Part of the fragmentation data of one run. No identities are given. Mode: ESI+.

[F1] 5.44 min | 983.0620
923.006:20 922.003:100 899.032:14 862.864:14 834.986:15 808.875:11 808.772:15 800.515:9 787.909:18 776.968:11 770.885:11 737.066:12 724.841:13 711.892:11 684.986:14 603.876:12 590.742:13 585.303:13 581.085:14 562.312:14 462.880:13 442.048:15 396.230:24 379.281:12 373.880:9 327.060:15 208.085:12 204.986:9

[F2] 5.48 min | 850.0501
826.825:12 811.003:9 810.019:17 808.992:17 808.186:13 808.000:100 787.274:11 759.696:9 754.712:12 728.674:10 701.070:16 651.657:10 628.398:10 622.538:18 601.910:12 590.988:14 523.957:10 515.905:9 505.281:13 500.849:17 500.771:15 495.137:10 488.733:9 435.163:15 355.193:12 345.034:21 343.193:12 274.058:8

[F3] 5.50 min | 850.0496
848.546:13 815.217:8 810.002:8 808.003:100 787.784:10 780.816:11 775.773:7 766.997:9 754.157:10 750.426:10 733.892:10 704.666:12 700.009:10 688.757:9 670.719:9 668.624:10 666.946:9 649.969:8 648.722:8 643.849:8 602.467:11 593.565:11 591.753:8 587.211:12 558.715:10 536.919:9 456.986:10 322.878:11

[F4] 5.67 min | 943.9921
943.997:100 831.017:11 811.043:9 804.941:12 755.357:9 754.600:10 753.008:9 752.814:9 749.064:14 682.637:14 672.703:9 670.618:12 667.197:10 658.983:9 644.901:13 627.254:10 622.588:10 595.637:14 594.621:9 589.252:12 563.727:9 554.020:13 471.177:12 463.022:9 399.099:10 390.794:15 353.291:9 307.096:14

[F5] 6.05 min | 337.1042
337.106:100 335.369:8 290.905:13 256.272:21 253.171:8 202.033:5 194.068:6

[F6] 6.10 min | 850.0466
809.008:27 807.998:100 792.275:14 790.466:11 771.406:11 731.243:12 710.592:15 675.055:11 670.796:13 664.574:14 659.022:13 649.143:11 633.124:13 629.010:11 628.211:12 610.185:14 601.389:13 583.901:14 571.104:15 569.661:15 546.772:11 514.293:12 456.010:16 435.187:13 414.124:11 317.030:14 266.183:19 224.058:14

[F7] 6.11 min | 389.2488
389.250:100 387.269:4 387.239:10 373.171:4 368.989:10 360.139:11 334.026:9 314.077:5 309.196:5 300.849:7 285.210:6 250.929:6 249.157:8 245.058:8 216.132:7 215.180:6 204.926:4

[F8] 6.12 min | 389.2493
389.251:100 387.252:4 369.038:5 359.252:4 351.069:4 351.029:5 339.128:3 321.239:4 308.024:4 273.098:4 267.967:4 264.951:4 260.936:4 257.023:5 245.140:4 244.921:2 234.086:4 228.013:5 227.183:4 224.846:4 215.125:7

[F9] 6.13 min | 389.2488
389.249:100 373.163:4 350.878:7 337.141:5 329.176:3 311.116:5 305.983:9 289.127:8 255.062:7 254.875:7 215.129:9 201.160:4

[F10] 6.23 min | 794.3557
794.352:100 736.336:9 735.323:9 734.336:24 726.371:7 675.340:7 674.320:8 673.274:7 672.990:8 671.023:7 659.354:7 614.296:7 560.275:8 539.896:6 535.169:8 529.989:8 516.724:7 477.019:9 474.010:8 472.219:9 441.019:8 388.797:8 376.840:6 374.975:9 374.208:8 326.152:9 292.206:19 249.151:10

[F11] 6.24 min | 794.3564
794.360:100 767.112:12 735.340:20 734.347:27 713.925:7 705.004:9 681.232:7 677.310:8 676.306:9 675.306:8 674.333:12 671.362:10 651.286:7 617.280:8 606.748:9 595.029:7 593.011:9 514.217:9 513.063:7 483.287:8 451.185:8 425.156:8 406.879:7 406.857:8 355.170:10 354.226:8 342.258:8 325.139:8

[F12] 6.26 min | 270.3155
270.317:100 246.913:11 227.102:6

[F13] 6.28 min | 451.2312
451.230:100 415.191:13 415.148:11 401.888:9 371.286:10 367.137:5 358.184:14 347.916:9 344.274:7 339.996:7 339.169:12 328.173:11 313.210:7 311.270:9 309.304:12 308.291:21 299.248:11 282.285:10 280.010:9 275.186:8 275.013:8 258.979:7 221.046:15 219.129:7 213.083:9 212.122:4 197.086:8

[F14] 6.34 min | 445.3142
445.314:100 366.874:5 363.101:5 362.187:7 359.246:6 340.973:8 333.004:5 321.004:6 319.124:10 300.348:5 296.269:8 277.061:7 276.013:8 266.966:7 241.088:8 232.975:6 228.122:7 215.124:5 182.086:8 178.027:8

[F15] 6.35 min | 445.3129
445.311:100 429.319:5 427.272:5 404.034:5 386.248:5 370.776:5 367.165:5 363.189:4 362.185:15 351.274:7 345.151:6 333.255:5 319.865:5 303.158:6 272.140:6 227.138:8

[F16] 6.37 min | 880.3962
880.394:100 845.299:8 822.377:12 821.374:12 820.392:12 784.317:8 734.996:9 725.069:10 722.161:9 676.001:7 674.857:8 641.137:7 633.082:8 631.653:10 594.540:9 545.233:8 509.101:14 498.280:10 492.881:8 487.995:9 460.243:11 440.000:12 438.263:9 377.799:9 326.136:9 310.870:11 227.117:8 222.996:9

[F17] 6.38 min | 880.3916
880.397:100 844.669:11 825.888:17 822.082:14 820.780:15 820.387:26 799.352:11 761.396:13 760.364:28 759.513:13 742.539:12 729.990:11 714.005:10 653.953:17 632.999:11 631.097:11 630.315:16 622.977:12 566.379:11 535.957:10 506.659:11 497.101:12 492.028:11 337.273:10 327.898:16 318.169:10 313.265:10 289.141:10

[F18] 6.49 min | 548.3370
546.406:17 532.427:20 523.197:13 491.137:14 489.143:25 468.132:11 467.207:11 458.400:14 449.220:11 446.951:10 425.859:10 415.166:14 390.827:15 346.978:14 317.262:10 312.953:11 299.868:14 279.057:12 275.987:12 275.150:13 272.919:14 271.984:10 257.274:10 257.054:13 256.263:100 239.240:17 207.025:17 171.020:13

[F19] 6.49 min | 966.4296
966.420:100 922.007:24 907.840:10 906.425:24 904.141:12 814.406:13 789.468:9 778.869:10 727.360:11 727.071:12 718.881:8 702.054:14 677.172:8 656.378:8 653.019:11 604.541:8 548.234:8 547.107:8 511.246:9 474.823:11 467.202:11 467.168:8 437.294:9 416.213:11 411.173:11 399.176:8 262.919:12 228.985:10

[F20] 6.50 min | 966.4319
966.429:100 946.921:13 945.615:9 923.021:9 922.029:9 906.408:23 834.335:9 782.133:9 780.942:9 780.067:11 776.160:18 748.959:12 735.886:13 627.825:12 612.092:11 610.169:12 592.159:8 589.867:8 575.450:10 496.863:9 456.074:10 420.858:10 404.262:9 393.149:18 341.180:8 252.159:10 225.144:12 172.025:16

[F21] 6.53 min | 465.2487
465.243:100 463.277:14 444.212:6 421.319:10 389.083:13 385.266:5 373.375:6 368.263:16 367.267:41 335.943:11 318.080:8 310.841:8 308.906:16 289.000:13 287.020:15 284.920:10 207.063:10

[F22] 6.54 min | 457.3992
457.396:100 455.258:8 421.948:8 418.067:5 399.335:9 398.327:61 387.996:6 386.819:6 381.330:6 380.312:41 376.254:5 361.150:7 354.330:9 339.160:7 334.309:5 331.214:5 313.272:6 313.063:6 293.013:5 282.281:9 279.151:7 265.253:6 259.977:5 257.018:6 247.241:9 241.116:6 233.186:7 191.181:9

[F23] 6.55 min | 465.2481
465.252:100 463.330:16 449.193:5 430.129:9 407.091:11 404.116:11 403.050:8 385.290:8 369.713:6 367.271:15 331.211:8 315.978:7 313.813:18 313.208:11 307.121:13 282.851:10 243.175:10 242.781:12 231.017:10 173.087:15

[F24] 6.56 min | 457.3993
457.399:100 455.209:7 439.306:4 438.193:13 437.194:11 433.137:6 416.213:7 399.336:15 398.328:90 382.756:8 382.335:6 382.282:6 380.305:42 375.235:9 357.231:9 354.331:12 352.123:7 331.219:8 313.275:19 311.242:12 300.297:7 294.956:8 280.848:9 249.122:8 243.912:10 217.157:18 208.210:7 178.072:10

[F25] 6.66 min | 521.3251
427.262:5 414.315:4 413.301:8 398.278:5 388.291:5 353.827:4 348.190:4 341.070:4 338.181:4 313.277:8 308.260:6 299.269:6 298.275:6 285.240:4 280.298:4 277.094:4 274.044:4 257.266:17 256.263:100 249.069:4 239.236:10 207.048:7 200.156:4 192.036:5 190.015:12 189.033:8 179.039:7 176.018:3

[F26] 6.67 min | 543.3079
543.305:100 525.299:6 508.289:6 483.351:7 481.222:7 462.271:12 461.226:6 456.275:46 446.285:6 439.284:5 438.674:6 438.267:32 437.279:5 418.271:6 417.105:6 404.235:6 394.273:5 377.263:6 370.999:7 369.225:7 365.148:7 290.893:6 282.982:6 272.018:6 252.978:5 252.926:5 247.198:7 173.018:7

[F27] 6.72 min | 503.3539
503.357:100 481.087:5 446.822:9 424.169:10 408.787:9 399.920:10 366.883:8 354.997:10 315.339:6 314.202:7 313.044:5 308.874:9 291.798:6 261.093:10 237.017:11 234.077:10 228.134:12

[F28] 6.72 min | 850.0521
809.040:16 807.990:100 807.138:12 763.965:10 731.886:11 724.377:15 698.969:13 675.257:13 654.362:9 641.282:10 631.130:10 613.353:10 605.875:14 603.075:9 601.202:11 584.953:15 578.123:9 577.529:20 545.023:10 539.165:13 480.858:14 479.161:9 433.244:11 423.101:10 401.222:11 300.257:14 299.259:15 235.142:14

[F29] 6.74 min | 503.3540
503.352:100 460.248:8 449.240:7 446.280:9 438.223:6 404.875:5 370.848:6 338.758:7 301.157:12 284.947:8 267.169:8 263.006:5 243.177:10 202.109:7 192.098:14 189.041:8

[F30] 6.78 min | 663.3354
663.332:100 644.315:9 640.368:9 606.300:9 583.079:7 580.963:10 576.495:13 515.946:10 515.154:14 496.070:7 492.226:8 476.255:13 475.020:7 441.071:7 413.189:7 387.197:12 366.140:8 365.141:11 345.062:12 340.294:8 326.275:9 320.194:11 294.999:12 283.006:14 277.167:7 262.840:9 252.885:7 251.251:12

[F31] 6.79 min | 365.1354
365.139:100 347.203:17 321.157:8 321.135:11 294.271:15 285.302:9 284.858:13 275.151:7 253.075:11 243.247:11 243.100:12 221.149:16 210.885:22

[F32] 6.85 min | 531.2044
531.203:100 515.219:3 512.406:4 499.218:4 496.229:15 495.226:91 474.114:5 415.160:5 414.153:4 413.189:7 413.145:22 395.145:4 388.173:5 381.222:5 367.181:4 354.233:4 327.913:4 324.229:4 309.245:4 305.120:4 303.123:8 289.101:4 285.136:4 285.100:25 271.206:5 267.115:5 267.091:5 251.149:4

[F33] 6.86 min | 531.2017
531.205:100 529.364:7 497.235:10 496.227:12 495.226:85 477.206:13 451.332:24 413.141:66 399.139:9 396.158:12 395.212:7 385.209:15 384.856:12 358.915:8 357.873:12 357.033:11 352.240:11 333.199:11 303.107:10 299.053:10 286.108:15 285.097:21 271.974:8 267.080:10 256.267:15 249.039:17 244.828:10 213.129:13

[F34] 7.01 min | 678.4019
662.509:7 660.355:8 639.295:7 531.321:8 495.228:8 432.219:8 403.097:8 397.291:7 394.900:8 385.088:8 381.247:8 380.241:12 379.257:8 371.179:10 370.934:10 354.174:18 353.175:100 319.189:10 309.257:7 304.122:8 301.139:9 292.895:10 280.173:11 271.122:7 256.884:8 241.001:12 231.136:7 227.204:7

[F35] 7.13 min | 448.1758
431.150:8 405.186:14 404.186:100 404.147:8 397.048:7 380.677:6 377.148:13 359.070:10 348.162:7 342.118:5 339.218:16 306.141:9 297.329:7 224.001:8

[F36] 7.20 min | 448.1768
448.174:81 419.208:5 414.140:4 413.158:6 412.168:6 411.169:7 406.183:2 405.180:15 404.186:100 397.119:4 393.195:21 391.220:4 379.186:5 373.311:5 370.301:6 368.970:4 343.195:5 341.956:6 321.233:4 321.141:6 296.105:5 278.258:7 232.036:4 208.148:8 194.991:9

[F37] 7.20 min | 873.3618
450.176:6 449.179:23 448.176:100 405.183:2 404.186:15

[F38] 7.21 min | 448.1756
448.177:100 422.172:3 414.165:3 406.187:7 405.188:26 404.188:94 394.198:3 393.192:4 375.140:4 373.143:3 369.300:4 361.177:3 351.158:5 349.227:4 347.240:3 345.203:3 340.165:4 333.093:3 281.180:3 260.233:4 256.205:4 253.195:3 249.042:3 233.035:5 232.046:4 228.079:3 214.163:4 173.131:5

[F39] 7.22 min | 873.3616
450.179:6 449.179:21 448.177:100 405.192:5 404.185:19

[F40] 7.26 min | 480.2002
480.199:35 435.213:25 419.193:19 406.193:15 405.183:17 404.184:100 401.190:6 399.367:13 399.321:7 393.211:13 384.126:16 376.175:13 375.184:13 365.152:15 357.213:8 355.243:9 351.133:15 305.984:20 297.240:13 289.208:9 288.107:9 283.071:9 281.023:12 274.923:16 270.271:13 227.851:9 225.076:12 178.982:14

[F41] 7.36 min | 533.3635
531.385:40 503.348:9 489.875:8 474.285:22 473.179:13 471.229:10 425.338:9 398.266:12 390.300:13 388.473:9 376.014:10 354.233:10 352.981:10 347.210:11 341.092:8 340.232:10 332.234:13 267.111:10 262.143:8 257.264:21 256.263:100 250.074:15 240.242:9 239.239:20 236.245:14 213.100:9 197.027:9 176.078:11

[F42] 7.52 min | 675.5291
603.318:2 575.548:3 532.849:2 524.275:4 512.928:4 478.264:3 444.087:3 443.107:2 425.330:3 413.260:2 403.312:2 394.380:2 379.241:2 378.256:4 377.249:15 376.245:100 375.303:6 374.165:2 352.973:4 337.137:2 327.197:4 322.293:3 316.227:8 283.273:3 265.134:3 264.121:6 263.240:3 202.120:3

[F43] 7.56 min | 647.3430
647.339:100 644.515:12 610.474:10 610.347:9 589.320:8 588.377:9 532.273:5 515.264:10 512.985:6 507.119:9 505.174:10 489.132:11 475.378:7 471.364:12 457.291:7 456.674:8 416.673:10 337.159:9 334.181:6 333.170:13 297.904:13 291.054:6 282.067:7 257.012:9 217.105:8

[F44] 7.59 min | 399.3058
399.304:100 383.206:7 381.190:7 379.308:6 359.211:6 352.351:4 313.909:7 307.153:9 296.085:8 281.178:14 264.934:8 261.012:5 238.082:3 232.918:7 203.113:13

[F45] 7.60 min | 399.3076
399.310:100 379.306:4 360.194:7 358.178:4 357.242:9 339.221:11 319.219:9 295.210:9 286.969:9 286.252:13 286.029:9 255.988:7 235.110:7 224.235:11

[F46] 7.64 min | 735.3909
735.392:100 733.367:8 677.199:7 673.358:7 669.352:10 666.633:6 610.748:7 564.843:6 558.797:9 555.126:7 489.786:7 475.263:8 464.198:6 441.222:13 435.217:6 435.031:6 430.390:7 365.785:8 357.872:6 337.136:6 325.289:9 309.267:9 308.763:7 305.152:7 291.118:9 287.950:6 233.148:10 221.152:11

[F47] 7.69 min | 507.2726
507.272:100 487.125:4 487.093:2 467.330:2 448.309:3 441.205:3 426.001:2 406.054:3 405.908:2 394.253:3 389.231:3 378.710:2 359.186:12 320.094:1 317.085:3 293.228:3 260.814:3 248.174:3 215.049:2 205.137:3

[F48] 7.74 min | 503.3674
500.253:30 475.493:33 466.243:61 454.225:33 427.353:37 420.211:51 392.186:37 345.186:100 335.043:43 310.757:20 305.851:45 304.990:50 282.180:48 251.090:57 244.133:25 242.835:41 232.955:47 195.102:19

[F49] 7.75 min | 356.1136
356.111:100 323.133:22 322.126:37 313.193:12 311.307:20 301.057:21 300.048:51 297.112:12 295.262:13 291.094:10 266.060:53 265.053:5 258.864:19 244.958:12 226.094:17 194.007:12 190.134:20 189.123:16 182.024:5 179.995:12 175.107:25 167.982:18

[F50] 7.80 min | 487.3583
487.357:100 485.251:35 419.372:9 363.194:9 331.207:8 297.144:5 295.207:9 295.184:6 263.104:8 252.163:6 233.155:7 233.126:8 195.126:5

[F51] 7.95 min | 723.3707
723.372:100 721.695:4 707.391:5 696.260:3 690.194:2 655.392:2 647.463:3 639.398:2 611.314:3 605.321:3 579.541:3 567.309:3 551.351:3 546.344:2 531.292:4 490.803:4 477.318:3 454.784:4 446.254:3 372.162:3 368.237:3 311.300:2 311.189:3 309.283:2 283.025:3 245.053:3 233.182:3 187.147:5

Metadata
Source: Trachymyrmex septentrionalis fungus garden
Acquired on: maXis
Study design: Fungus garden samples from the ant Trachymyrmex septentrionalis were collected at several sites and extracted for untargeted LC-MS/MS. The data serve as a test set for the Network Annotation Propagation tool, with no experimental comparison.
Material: fungus garden
Method: C18 reversed phase, ESI, maXis Q-TOF
Extract: dichloromethane/methanol
Project: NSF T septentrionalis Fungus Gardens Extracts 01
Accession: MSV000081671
